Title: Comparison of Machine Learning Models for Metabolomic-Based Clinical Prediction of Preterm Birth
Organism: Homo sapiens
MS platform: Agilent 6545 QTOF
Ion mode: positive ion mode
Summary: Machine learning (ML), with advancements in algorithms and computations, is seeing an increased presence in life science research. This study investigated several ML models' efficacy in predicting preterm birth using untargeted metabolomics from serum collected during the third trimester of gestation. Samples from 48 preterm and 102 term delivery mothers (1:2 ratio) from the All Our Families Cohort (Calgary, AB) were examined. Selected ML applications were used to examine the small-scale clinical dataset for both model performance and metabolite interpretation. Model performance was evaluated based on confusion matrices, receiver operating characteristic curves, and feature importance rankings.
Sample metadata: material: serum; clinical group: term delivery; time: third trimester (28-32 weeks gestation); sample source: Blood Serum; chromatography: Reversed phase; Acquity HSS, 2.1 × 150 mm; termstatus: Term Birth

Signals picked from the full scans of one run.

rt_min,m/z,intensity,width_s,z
13.12,543.400,1.8e3,6,1
13.12,613.441,1.8e3,5,1
13.12,493.325,1.6e3,4,1
13.12,637.439,1.4e3,5,1
13.12,427.151,9.7e2,3,-
13.13,615.458,4.8e3,5,1
13.13,541.384,1.8e3,5,1
13.13,90.976,1.8e3,5,-
13.13,539.366,1.5e3,7,1
13.13,545.415,1.0e3,6,1
13.14,589.442,4.4e3,4,1
13.14,557.378,3.5e3,4,1
13.14,611.424,1.4e3,5,1
13.14,140.068,2.3e3,7,-
13.14,675.377,9.6e2,4,1
13.15,463.374,1.4e3,3,1
13.15,579.359,9.7e2,4,1
13.15,607.390,6.0e3,4,1
13.15,517.384,2.9e3,9,1
13.15,558.471,2.1e3,4,1
13.15,639.454,1.6e3,5,-
13.16,423.343,1.0e3,3,-
13.17,407.168,1.2e3,10,-
13.17,243.941,1.0e3,94,-
13.19,339.181,2.8e3,9,1
13.33,409.234,1.2e3,6,1
13.49,409.234,1.9e3,4,1
13.52,460.267,1.4e3,68,-
13.64,122.096,1.2e3,98,-
13.69,483.306,2.2e3,4,1
13.83,365.134,1.5e3,77,-
13.84,103.955,4.8e3,98,-
13.91,124.087,1.9e3,96,-
14.02,494.564,1.3e3,80,-
14.04,245.879,1.4e3,42,-
14.09,640.549,2.0e3,4,-
14.10,382.223,1.4e3,4,1
14.10,199.169,1.2e3,4,-
14.10,541.382,1.4e3,3,1
14.10,639.455,1.3e3,4,1
14.10,341.197,1.2e3,5,-
14.11,542.476,3.8e3,4,1
14.21,396.345,1.4e3,5,-
14.21,441.403,1.4e3,6,1
14.23,418.327,2.0e3,6,1
14.23,105.953,1.9e3,97,-
14.42,413.264,1.0e3,5,-
14.48,393.296,1.7e3,5,-
14.49,712.232,2.3e3,26,1
14.57,629.233,1.5e3,5,-
14.58,284.114,2.0e3,5,-
14.58,607.250,1.7e3,5,1
14.58,283.106,1.4e3,5,-
14.59,299.138,5.6e3,6,1
14.59,581.237,1.3e3,4,1
14.60,641.188,2.5e3,6,1
14.69,338.340,2.8e3,6,-
14.69,147.952,1.3e3,16,-
14.70,101.964,4.4e3,16,-
14.70,57.934,1.3e3,15,-
14.71,116.952,2.0e3,17,-
14.71,187.983,1.5e3,14,-
14.71,92.503,1.4e3,12,-
14.71,102.954,1.2e3,17,-
14.73,126.967,4.7e3,16,-
14.73,84.945,2.6e3,15,-
14.73,87.936,2.0e3,15,-
14.73,141.983,3.1e3,15,-
14.73,128.963,1.9e3,26,-
14.74,111.020,1.1e3,11,-
14.74,70.991,6.0e3,11,-
14.74,115.964,5.0e3,15,-
14.74,125.972,1.1e3,14,-
14.75,284.910,5.2e3,13,1
14.75,124.964,3.0e3,10,-
14.75,252.972,1.5e3,21,-
14.75,113.947,1.1e3,15,-
14.75,78.999,1.1e3,11,-
14.75,114.956,5.5e3,16,-
14.75,142.991,3.5e3,17,-
14.75,91.008,2.3e3,10,-
14.75,86.941,1.1e3,13,-
14.75,71.990,1.0e3,10,-
14.76,188.979,2.2e3,26,-
14.76,117.959,2.1e3,14,-
14.76,85.941,5.0e3,16,-
14.76,160.948,1.9e3,12,-
14.76,92.005,1.2e3,12,-
14.77,138.980,1.7e3,10,-
14.77,70.495,9.9e2,8,-
14.81,687.200,2.0e3,19,-
14.83,614.534,2.4e3,17,1
14.85,281.247,6.8e3,5,1
14.85,317.267,3.4e3,9,1
14.85,597.506,9.7e2,17,1
14.86,299.257,1.7e3,7,1
14.86,263.236,1.0e3,7,-
14.95,653.426,3.9e3,13,1
15.05,90.507,3.2e3,3,-
15.05,118.122,1.8e3,1,-
15.05,104.106,1.7e3,1,-
15.06,689.156,1.4e3,1,1
15.06,216.922,1.0e3,2,-
15.08,226.951,1.8e3,1,-
15.08,550.627,2.7e3,2,-
15.08,684.201,7.3e3,1,1
15.08,619.489,2.6e3,1,-
15.90,122.053,4.4e3,63,-
15.90,924.013,3.8e3,63,-
16.64,122.053,4.4e3,14,-
